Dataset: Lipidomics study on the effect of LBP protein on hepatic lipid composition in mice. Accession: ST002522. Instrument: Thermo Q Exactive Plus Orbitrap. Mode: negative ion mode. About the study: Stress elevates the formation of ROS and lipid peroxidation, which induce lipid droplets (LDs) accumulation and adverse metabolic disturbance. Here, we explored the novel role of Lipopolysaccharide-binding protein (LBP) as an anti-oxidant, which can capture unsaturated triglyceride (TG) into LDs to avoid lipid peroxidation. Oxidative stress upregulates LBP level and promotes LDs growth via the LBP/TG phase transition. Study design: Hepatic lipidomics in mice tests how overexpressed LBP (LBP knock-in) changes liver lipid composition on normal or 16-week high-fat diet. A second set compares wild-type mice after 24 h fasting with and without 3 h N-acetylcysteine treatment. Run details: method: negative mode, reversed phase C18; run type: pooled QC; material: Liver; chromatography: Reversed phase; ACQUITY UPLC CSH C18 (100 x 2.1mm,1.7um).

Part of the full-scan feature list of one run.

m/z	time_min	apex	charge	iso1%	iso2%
620.2588	3.05	1.0e5	-	-	-
215.0655	3.05	7.7e4	-	-	-
226.7993	3.07	8.0e5	-	-	-
580.2308	3.07	6.6e5	1	32	-
600.2562	3.07	2.2e5	-	-	-
362.8728	3.07	1.8e5	-	-	-
379.2659	3.07	1.7e5	-	-	-
1045.5725	3.07	1.6e5	-	-	-
662.2737	3.07	1.6e5	-	-	-
257.1740	3.07	1.2e5	-	-	-
710.1890	3.07	1.1e5	-	-	-
655.4695	3.09	5.0e5	1	67	-
386.2711	3.09	4.7e5	-	-	-
352.2834	3.09	4.6e5	1	20	-
1051.5904	3.09	3.7e5	1	57	-
283.2621	3.09	3.5e5	-	-	-
660.3695	3.09	3.3e5	-	-	-
594.2868	3.09	2.4e5	-	-	-
1119.5759	3.09	2.4e5	-	-	-
299.2571	3.09	2.3e5	-	-	-
463.2854	3.09	2.1e5	-	-	-
634.2303	3.09	1.6e5	-	-	-
375.2517	3.09	1.4e5	-	-	-
227.1269	3.09	1.2e5	-	-	-
565.3307	3.09	1.2e5	-	-	-
768.2261	3.09	8.8e4	-	-	-
309.1695	3.09	7.8e4	-	-	-
225.1111	3.09	7.1e4	-	-	-
293.1737	3.12	9.6e5	1	15	-
271.2260	3.12	6.1e5	-	-	-
752.2550	3.12	4.4e5	1	26	-
564.2677	3.12	3.4e5	-	-	-
632.2540	3.12	3.0e5	-	-	-
626.2358	3.12	2.9e5	1	33	-
822.4202	3.12	2.9e5	-	-	-
625.2290	3.12	2.9e5	-	-	-
596.2747	3.12	2.8e5	-	-	-
301.5433	3.12	2.6e5	-	-	-
583.2533	3.12	2.2e5	-	-	-
570.2759	3.12	1.8e5	-	-	-
236.1035	3.12	1.8e5	-	-	-
784.1923	3.12	1.7e5	-	-	-
693.2161	3.12	1.7e5	-	-	-
675.2103	3.12	1.7e5	-	-	-
423.2908	3.12	1.6e5	-	-	-
298.2448	3.12	1.6e5	-	-	-
662.4010	3.12	1.6e5	-	-	-
243.1584	3.12	1.5e5	-	-	-
621.2339	3.12	1.4e5	-	-	-
646.2567	3.12	1.3e5	-	-	-
898.1806	3.12	1.2e5	-	-	-
339.2516	3.12	1.1e5	-	-	-
636.2287	3.12	1.1e5	-	-	-
746.2383	3.14	6.5e5	1	41	-
648.2178	3.14	4.5e5	1	35	19
377.2703	3.14	3.0e5	-	-	-
694.2198	3.14	2.6e5	-	-	-
1113.5599	3.14	2.2e5	-	-	-
700.2391	3.14	2.2e5	-	-	-
208.0631	3.14	2.1e5	-	-	-
820.2409	3.14	2.0e5	-	-	-
761.2020	3.14	1.8e5	1	73	-
734.4573	3.14	1.7e5	-	-	-
830.1925	3.14	1.4e5	-	-	-
778.1766	3.14	1.3e5	-	-	-
752.1956	3.14	9.7e4	-	-	-
814.2248	3.16	4.5e5	1	23	-
716.2052	3.16	3.5e5	-	-	-
574.3096	3.16	1.9e5	-	-	-
882.2109	3.16	1.8e5	-	-	-
247.1168	3.16	1.8e5	-	-	-
690.2243	3.16	1.6e5	-	-	-
280.9363	3.16	1.4e5	-	-	-
287.2208	3.16	1.1e5	-	-	-
254.9373	3.16	9.4e4	-	-	-
846.1612	3.16	9.2e4	-	-	-
578.3430	3.19	3.6e5	1	43	-
221.1529	3.19	1.0e5	-	-	-
604.3587	3.19	1.0e5	-	-	-
888.2287	3.19	9.9e4	-	-	-
950.1995	3.19	7.5e4	-	-	-
206.9708	3.21	8.5e5	-	-	-
627.3486	3.21	2.4e5	-	-	-
427.2844	3.21	1.9e5	-	-	-
267.1419	3.21	1.6e5	-	-	-
611.3702	3.21	1.5e5	-	-	-
339.1975	3.21	1.1e5	-	-	-
392.3146	3.21	1.1e5	-	-	-
543.3318	3.21	1.1e5	-	-	-
693.5447	3.23	4.3e5	1	43	-
666.5328	3.23	2.5e5	-	-	-
253.2154	3.23	2.0e5	-	-	-
719.5607	3.23	2.0e5	1	49	-
722.4572	3.23	1.3e5	1	43	-
429.2635	3.23	1.0e5	-	-	-
401.2882	3.23	7.8e4	-	-	-
412.2865	3.25	4.4e5	1	25	-
403.2623	3.25	1.6e5	-	-	-
285.9067	3.25	1.3e5	-	-	-
761.5328	3.25	9.6e4	-	-	-
